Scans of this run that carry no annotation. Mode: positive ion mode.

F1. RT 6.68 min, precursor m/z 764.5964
x=125.001 y=1; x=184.074 y=17; x=185.077 y=7; x=186.079 y=6; x=187.081 y=2; x=577.692 y=1; x=579.534 y=25; x=623.504 y=1; x=761.581 y=2; x=762.161 y=1; x=764.593 y=100

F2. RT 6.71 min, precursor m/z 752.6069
x=133.101 y=3; x=203.179 y=5; x=204.183 y=3; x=269.226 y=4; x=270.229 y=3; x=292.301 y=3; x=293.305 y=5; x=361.273 y=57; x=362.277 y=100; x=363.281 y=62; x=364.260 y=5; x=365.265 y=7; x=366.268 y=5; x=387.290 y=10; x=388.292 y=20; x=389.296 y=15; x=390.277 y=41; x=391.280 y=62; x=392.284 y=34; x=465.318 y=3; x=484.279 y=3; x=485.286 y=7; x=486.290 y=6; x=609.522 y=6; x=610.527 y=8; x=611.529 y=67; x=734.542 y=11; x=750.157 y=6

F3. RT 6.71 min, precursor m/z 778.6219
x=184.073 y=4; x=277.214 y=21; x=305.277 y=4; x=361.278 y=5; x=388.265 y=12; x=388.298 y=4; x=389.266 y=14; x=389.301 y=30; x=390.268 y=12; x=390.310 y=47; x=391.310 y=37; x=467.371 y=26; x=468.380 y=6; x=481.351 y=5; x=505.349 y=42; x=507.371 y=9; x=522.355 y=4; x=589.481 y=34; x=593.546 y=14; x=609.524 y=31; x=617.510 y=4; x=635.538 y=9; x=636.537 y=5; x=637.544 y=40; x=743.607 y=7; x=760.569 y=11; x=761.591 y=100; x=761.636 y=4

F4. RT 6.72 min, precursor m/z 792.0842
x=184.074 y=13; x=184.090 y=3; x=185.079 y=3; x=605.556 y=12; x=606.556 y=72; x=607.546 y=3; x=651.532 y=100

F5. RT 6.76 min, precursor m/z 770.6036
x=184.073 y=23; x=627.531 y=6; x=628.535 y=9; x=629.540 y=65; x=770.598 y=100

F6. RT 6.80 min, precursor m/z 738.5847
x=131.086 y=4; x=145.102 y=3; x=184.072 y=8; x=201.164 y=3; x=203.178 y=8; x=277.221 y=4; x=280.296 y=11; x=330.284 y=6; x=350.243 y=10; x=350.265 y=3; x=361.275 y=100; x=361.300 y=6; x=378.277 y=72; x=389.302 y=22; x=409.329 y=14; x=421.296 y=7; x=434.308 y=4; x=484.284 y=11; x=577.519 y=25; x=597.522 y=33; x=599.506 y=6; x=615.496 y=10; x=669.544 y=8; x=687.546 y=4; x=687.573 y=5; x=703.548 y=8; x=720.531 y=8; x=720.588 y=5

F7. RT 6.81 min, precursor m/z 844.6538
x=184.074 y=17; x=703.563 y=10; x=786.599 y=100

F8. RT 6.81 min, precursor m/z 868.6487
x=184.073 y=17; x=683.582 y=2; x=810.598 y=100; x=868.645 y=23

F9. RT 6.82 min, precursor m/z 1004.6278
x=184.074 y=10; x=810.597 y=100; x=1004.623 y=14

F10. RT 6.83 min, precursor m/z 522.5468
x=95.088 y=3; x=121.103 y=2; x=252.271 y=6; x=253.272 y=11; x=254.275 y=4; x=264.268 y=51; x=265.272 y=100; x=266.275 y=54; x=282.279 y=8; x=283.282 y=14; x=284.284 y=10; x=492.501 y=6; x=504.506 y=21; x=520.835 y=4; x=520.870 y=3

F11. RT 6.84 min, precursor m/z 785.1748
x=86.099 y=3; x=125.002 y=4; x=184.072 y=100; x=257.216 y=5; x=339.283 y=16

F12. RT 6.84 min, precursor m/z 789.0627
x=86.098 y=2; x=125.001 y=5; x=184.074 y=100; x=185.076 y=27; x=186.078 y=10; x=786.110 y=4

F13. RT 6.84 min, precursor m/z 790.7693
x=184.073 y=27; x=185.076 y=14; x=186.077 y=12; x=187.081 y=3; x=605.550 y=100

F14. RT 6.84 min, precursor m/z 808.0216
x=184.072 y=68; x=186.077 y=41; x=507.365 y=40; x=603.544 y=29; x=605.552 y=80; x=618.515 y=22; x=652.537 y=30; x=749.518 y=8; x=786.607 y=100; x=787.597 y=88; x=790.644 y=67

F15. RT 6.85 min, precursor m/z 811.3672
x=125.001 y=4; x=184.074 y=100; x=185.077 y=12; x=809.030 y=4

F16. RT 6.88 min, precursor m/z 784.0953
x=86.099 y=3; x=125.003 y=6; x=161.136 y=2; x=184.074 y=100; x=185.077 y=9; x=337.273 y=7; x=502.324 y=2; x=628.548 y=13; x=781.182 y=4

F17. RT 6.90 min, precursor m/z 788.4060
x=125.000 y=4; x=184.074 y=100; x=185.077 y=26; x=186.078 y=7; x=603.532 y=5; x=786.101 y=4

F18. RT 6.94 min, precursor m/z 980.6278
x=184.073 y=11; x=616.492 y=2; x=617.512 y=3; x=784.127 y=2; x=786.598 y=100; x=911.742 y=3; x=962.675 y=2; x=980.641 y=24

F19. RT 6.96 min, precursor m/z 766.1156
x=575.502 y=19; x=580.547 y=29; x=603.529 y=44; x=625.506 y=20; x=627.527 y=100; x=627.551 y=10; x=628.530 y=20

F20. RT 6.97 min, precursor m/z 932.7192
x=184.076 y=1; x=275.201 y=2; x=293.212 y=22; x=367.250 y=1; x=571.478 y=1; x=587.467 y=2; x=605.476 y=52; x=627.461 y=1; x=641.442 y=2; x=659.452 y=41; x=738.536 y=1; x=815.605 y=1; x=863.673 y=2; x=879.669 y=3; x=897.677 y=32; x=914.727 y=1; x=915.699 y=7; x=932.717 y=100

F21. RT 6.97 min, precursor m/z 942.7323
x=184.075 y=3; x=277.217 y=10; x=293.211 y=16; x=294.217 y=3; x=597.488 y=4; x=605.473 y=3; x=609.453 y=3; x=613.484 y=20; x=615.492 y=3; x=627.464 y=23; x=629.476 y=11; x=631.494 y=15; x=632.495 y=29; x=659.451 y=12; x=660.456 y=21; x=747.600 y=4; x=748.608 y=25; x=783.574 y=4; x=786.603 y=3; x=791.611 y=4; x=793.606 y=3; x=802.593 y=3; x=809.614 y=3; x=854.623 y=3; x=889.690 y=18; x=907.697 y=62; x=924.697 y=100; x=925.696 y=8

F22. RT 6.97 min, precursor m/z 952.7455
x=277.218 y=3; x=293.213 y=2; x=313.275 y=2; x=467.372 y=5; x=487.341 y=2; x=503.335 y=1; x=505.388 y=2; x=507.406 y=3; x=527.371 y=1; x=545.385 y=2; x=573.489 y=2; x=589.481 y=8; x=605.479 y=2; x=611.469 y=4; x=627.461 y=4; x=677.498 y=1; x=743.579 y=5; x=753.600 y=4; x=759.576 y=3; x=767.621 y=3; x=783.609 y=5; x=849.694 y=4; x=865.690 y=2; x=867.705 y=11; x=883.699 y=4; x=918.745 y=1; x=934.733 y=12; x=952.743 y=100

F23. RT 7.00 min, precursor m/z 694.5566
x=149.137 y=3; x=186.160 y=2; x=277.218 y=21; x=383.317 y=6; x=421.293 y=15; x=477.358 y=5; x=519.443 y=5; x=579.532 y=100; x=589.485 y=16; x=617.513 y=5; x=677.537 y=29; x=694.551 y=37

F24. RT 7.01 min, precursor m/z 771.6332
x=184.074 y=13; x=628.542 y=8; x=629.545 y=14; x=630.551 y=100

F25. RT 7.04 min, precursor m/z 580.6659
x=71.088 y=7; x=109.101 y=13; x=253.251 y=6; x=256.258 y=47; x=256.270 y=6; x=264.268 y=43; x=266.284 y=23; x=266.305 y=7; x=284.296 y=61; x=337.275 y=22; x=337.292 y=22; x=522.530 y=100; x=562.454 y=29; x=562.566 y=76

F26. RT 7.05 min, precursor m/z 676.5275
x=149.134 y=3; x=171.112 y=3; x=239.238 y=5; x=285.242 y=5; x=313.274 y=81; x=364.255 y=43; x=436.279 y=2; x=438.296 y=5; x=535.512 y=27; x=616.176 y=18; x=658.525 y=7; x=676.523 y=100

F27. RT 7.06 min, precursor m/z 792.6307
x=125.002 y=10; x=184.074 y=86; x=453.338 y=7; x=477.359 y=12; x=493.353 y=6; x=495.364 y=8; x=501.353 y=16; x=536.393 y=8; x=547.399 y=13; x=547.468 y=10; x=549.491 y=7; x=575.507 y=8; x=603.516 y=10; x=605.548 y=15; x=606.553 y=32; x=607.557 y=100; x=607.599 y=9; x=617.511 y=12; x=651.531 y=57; x=651.560 y=9; x=733.514 y=7; x=734.563 y=13; x=734.591 y=7; x=741.636 y=7; x=757.599 y=30; x=774.586 y=5; x=774.626 y=78; x=775.597 y=14

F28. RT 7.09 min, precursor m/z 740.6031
x=95.086 y=11; x=131.084 y=12; x=163.116 y=8; x=337.277 y=10; x=362.279 y=18; x=363.290 y=81; x=378.275 y=39; x=407.308 y=7; x=408.043 y=7; x=409.330 y=11; x=411.355 y=13; x=441.318 y=9; x=467.355 y=12; x=477.356 y=15; x=495.376 y=8; x=505.388 y=34; x=517.468 y=8; x=523.462 y=8; x=523.484 y=10; x=533.416 y=20; x=545.435 y=8; x=577.522 y=20; x=599.498 y=44; x=601.525 y=17; x=689.577 y=24; x=705.552 y=12; x=705.586 y=18; x=740.595 y=100

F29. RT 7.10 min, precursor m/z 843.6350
x=184.074 y=14; x=293.213 y=1; x=493.390 y=2; x=519.389 y=1; x=533.420 y=1; x=543.377 y=2; x=552.513 y=1; x=559.360 y=1; x=559.379 y=2; x=561.381 y=9; x=563.397 y=1; x=576.505 y=2; x=615.499 y=1; x=651.535 y=1; x=656.562 y=1; x=657.566 y=3; x=657.589 y=2; x=658.587 y=25; x=711.513 y=1; x=781.608 y=2; x=781.634 y=2; x=807.605 y=3; x=809.637 y=5; x=825.625 y=18; x=825.666 y=3; x=826.643 y=2; x=836.614 y=9; x=843.636 y=100

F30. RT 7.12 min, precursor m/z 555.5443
x=252.268 y=2; x=253.272 y=5; x=254.279 y=3; x=264.271 y=21; x=265.271 y=43; x=266.275 y=42; x=267.281 y=8; x=283.281 y=6; x=284.287 y=9; x=285.292 y=4; x=519.518 y=12; x=535.522 y=12; x=535.864 y=2; x=537.534 y=100; x=555.551 y=20

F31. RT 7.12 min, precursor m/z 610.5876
x=59.064 y=3; x=264.241 y=2; x=311.258 y=19; x=312.262 y=28; x=313.265 y=18; x=337.273 y=14; x=338.278 y=34; x=339.281 y=25; x=573.487 y=2; x=574.492 y=3; x=575.494 y=100; x=593.504 y=22

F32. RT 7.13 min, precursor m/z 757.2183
x=121.106 y=6; x=129.075 y=4; x=133.105 y=7; x=177.161 y=3; x=266.288 y=21; x=284.293 y=4; x=294.306 y=5; x=294.322 y=14; x=361.273 y=12; x=361.292 y=4; x=364.252 y=4; x=364.262 y=25; x=389.305 y=100; x=611.542 y=8; x=615.554 y=22

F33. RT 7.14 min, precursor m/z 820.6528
x=184.073 y=39; x=505.390 y=2; x=613.482 y=2; x=653.550 y=8; x=679.563 y=18; x=762.599 y=100; x=785.626 y=3; x=802.651 y=3

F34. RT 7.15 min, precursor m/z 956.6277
x=184.073 y=11; x=762.600 y=100; x=956.628 y=27

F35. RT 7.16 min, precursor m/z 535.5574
x=251.255 y=2; x=252.269 y=8; x=253.273 y=7; x=264.269 y=90; x=265.272 y=100; x=282.280 y=14; x=283.283 y=14; x=505.516 y=3; x=517.520 y=20; x=533.816 y=2; x=533.861 y=3

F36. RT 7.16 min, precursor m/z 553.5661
x=252.269 y=4; x=253.272 y=4; x=264.269 y=42; x=265.273 y=47; x=282.279 y=6; x=283.283 y=7; x=505.518 y=3; x=517.516 y=10; x=535.528 y=100

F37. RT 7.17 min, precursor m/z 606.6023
x=109.104 y=10; x=123.120 y=9; x=135.119 y=10; x=264.270 y=53; x=265.270 y=56; x=294.226 y=7; x=339.288 y=100; x=571.467 y=45

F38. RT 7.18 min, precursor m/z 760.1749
x=125.001 y=3; x=184.073 y=100; x=185.077 y=3; x=618.553 y=14; x=757.227 y=7

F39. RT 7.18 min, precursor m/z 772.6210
x=184.074 y=24; x=629.553 y=2; x=630.552 y=3; x=631.556 y=21; x=772.620 y=100

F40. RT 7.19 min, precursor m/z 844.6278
x=125.003 y=7; x=184.074 y=58; x=211.138 y=4; x=337.276 y=22; x=339.299 y=5; x=527.340 y=13; x=529.386 y=7; x=545.347 y=8; x=547.353 y=4; x=547.397 y=17; x=562.381 y=9; x=575.499 y=15; x=577.520 y=8; x=601.517 y=100; x=602.512 y=5; x=615.544 y=6; x=659.582 y=23; x=661.564 y=13; x=782.628 y=14; x=784.580 y=14; x=785.527 y=5; x=785.582 y=5; x=786.607 y=46; x=798.634 y=4; x=809.636 y=5; x=826.623 y=23; x=826.661 y=33; x=827.621 y=13

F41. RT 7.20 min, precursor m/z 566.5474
x=60.053 y=3; x=266.284 y=9; x=282.280 y=2; x=284.292 y=17; x=302.306 y=3; x=530.524 y=9; x=548.537 y=100; x=566.548 y=86

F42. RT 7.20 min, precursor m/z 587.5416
x=77.038 y=1; x=79.056 y=2; x=81.073 y=2; x=83.088 y=1; x=91.057 y=2; x=95.093 y=2; x=97.104 y=3; x=121.101 y=5; x=135.120 y=3; x=137.135 y=1; x=149.136 y=4; x=279.273 y=1; x=287.274 y=3; x=305.282 y=11; x=587.535 y=100

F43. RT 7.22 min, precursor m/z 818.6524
x=125.000 y=6; x=166.062 y=5; x=184.073 y=71; x=355.070 y=7; x=503.090 y=10; x=503.377 y=7; x=508.398 y=6; x=521.386 y=8; x=529.386 y=9; x=561.379 y=6; x=575.500 y=9; x=577.533 y=6; x=601.515 y=6; x=628.528 y=10; x=633.566 y=5; x=633.591 y=11; x=635.523 y=8; x=752.524 y=5; x=758.502 y=33; x=759.529 y=39; x=760.586 y=11; x=783.586 y=7; x=783.618 y=6; x=800.608 y=18; x=800.638 y=20; x=801.605 y=11; x=811.647 y=8; x=818.647 y=100

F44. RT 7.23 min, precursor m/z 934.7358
x=261.221 y=2; x=277.216 y=5; x=293.211 y=8; x=465.357 y=4; x=505.349 y=2; x=505.386 y=3; x=543.368 y=3; x=571.473 y=3; x=573.484 y=5; x=587.467 y=4; x=589.479 y=16; x=605.476 y=20; x=611.474 y=2; x=627.458 y=15; x=643.456 y=9; x=759.585 y=2; x=765.600 y=3; x=783.614 y=3; x=799.612 y=4; x=847.681 y=2; x=849.696 y=5; x=865.688 y=18; x=881.681 y=4; x=883.702 y=10; x=899.697 y=3; x=916.719 y=2; x=931.767 y=2; x=934.731 y=100

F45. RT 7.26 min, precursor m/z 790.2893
x=86.098 y=3; x=125.000 y=4; x=184.073 y=100; x=185.077 y=17; x=579.534 y=21; x=601.516 y=3; x=605.554 y=5; x=787.110 y=4

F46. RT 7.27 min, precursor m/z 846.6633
x=184.073 y=17; x=575.502 y=6; x=601.516 y=3; x=705.580 y=7; x=788.615 y=100; x=811.630 y=2; x=828.669 y=9; x=846.659 y=75

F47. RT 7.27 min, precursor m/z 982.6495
x=184.074 y=11; x=788.615 y=100; x=894.593 y=3

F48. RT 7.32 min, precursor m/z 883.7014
x=277.217 y=4; x=293.208 y=2; x=313.273 y=1; x=399.324 y=1; x=467.374 y=1; x=522.464 y=1; x=573.489 y=2; x=589.482 y=13; x=591.476 y=1; x=603.521 y=1; x=605.479 y=4; x=609.448 y=2; x=627.458 y=21; x=655.565 y=1; x=711.598 y=1; x=751.583 y=2; x=759.579 y=1; x=765.603 y=1; x=767.612 y=1; x=769.593 y=2; x=783.608 y=2; x=796.574 y=1; x=814.660 y=1; x=825.626 y=1; x=847.686 y=1; x=865.625 y=1; x=865.688 y=35; x=883.698 y=100

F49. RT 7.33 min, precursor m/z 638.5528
x=263.232 y=4; x=283.269 y=7; x=308.301 y=6; x=311.298 y=7; x=335.181 y=5; x=338.270 y=9; x=339.253 y=3; x=339.281 y=29; x=340.290 y=6; x=341.279 y=10; x=341.307 y=3; x=365.255 y=6; x=369.341 y=3; x=381.292 y=9; x=466.356 y=4; x=601.510 y=31; x=602.498 y=12; x=603.511 y=100; x=603.534 y=16; x=620.517 y=10; x=620.622 y=7; x=620.656 y=4; x=621.315 y=21; x=621.491 y=3; x=621.525 y=32; x=621.547 y=20; x=621.570 y=4; x=638.554 y=93

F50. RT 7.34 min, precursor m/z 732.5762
x=184.075 y=5; x=263.238 y=2; x=337.280 y=2; x=391.286 y=1; x=435.310 y=49; x=437.328 y=2; x=573.485 y=2; x=591.552 y=6; x=597.616 y=1; x=599.502 y=45; x=697.540 y=2; x=715.545 y=12; x=732.574 y=100

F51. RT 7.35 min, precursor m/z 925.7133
x=277.218 y=3; x=293.212 y=3; x=399.321 y=1; x=417.336 y=1; x=491.373 y=4; x=545.382 y=1; x=613.485 y=1; x=615.497 y=9; x=627.465 y=1; x=629.480 y=2; x=631.493 y=8; x=643.456 y=15; x=645.472 y=5; x=753.606 y=2; x=785.590 y=2; x=787.609 y=2; x=809.628 y=2; x=811.602 y=1; x=825.626 y=1; x=881.679 y=1; x=889.692 y=3; x=891.718 y=1; x=907.700 y=36; x=925.710 y=100

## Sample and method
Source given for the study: Homo sapiens/Rattus norvegicus
Sample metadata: method: QTOF positive mode
Dataset: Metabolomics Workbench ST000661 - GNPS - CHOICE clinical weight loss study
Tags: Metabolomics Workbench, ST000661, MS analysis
